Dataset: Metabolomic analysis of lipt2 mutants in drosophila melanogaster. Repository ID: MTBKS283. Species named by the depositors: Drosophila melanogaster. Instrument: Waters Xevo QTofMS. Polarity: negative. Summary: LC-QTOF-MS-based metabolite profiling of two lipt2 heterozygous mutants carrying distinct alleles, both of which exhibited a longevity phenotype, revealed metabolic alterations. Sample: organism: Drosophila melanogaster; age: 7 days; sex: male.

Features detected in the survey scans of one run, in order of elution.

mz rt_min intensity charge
188.057 4.92 1.8e2 -
190.053 4.92 9.8e1 -
202.988 4.92 3.3e1 -
71.014 4.92 2.9e1 -
191.053 4.92 1.6e1 -
112.987 4.98 2.7e1 -
218.104 5.00 2.6e2 1
142.974 5.07 2.0e1 -
172.833 5.12 1.9e1 -
96.961 5.13 1.8e2 -
170.835 5.14 2.7e1 -
142.021 5.14 1.6e1 -
184.985 5.17 4.9e1 -
87.046 5.20 2.4e1 -
142.978 5.20 2.3e1 -
217.005 5.21 1.1e2 -
131.034 5.21 1.6e1 -
127.001 5.26 6.0e1 -
633.127 5.32 2.9e1 -
611.148 5.33 2.8e2 1
305.066 5.33 1.5e1 -
135.034 5.35 2.0e1 -
338.987 5.36 7.5e1 1
142.023 5.40 1.9e1 -
688.057 5.45 2.5e2 -
343.519 5.45 4.8e1 -
710.036 5.46 2.2e1 -
690.060 5.46 1.9e1 -
240.970 5.46 1.6e1 -
191.022 5.47 2.2e1 -
350.049 5.50 3.5e1 1
142.977 5.55 2.1e1 -
227.035 5.55 2.0e1 -
191.019 5.69 2.4e3 1
111.008 5.69 3.5e2 1
173.009 5.69 1.1e2 -
420.991 5.69 2.0e1 -
565.049 5.70 2.9e2 1
87.009 5.70 2.8e1 -
166.974 5.73 4.5e1 -
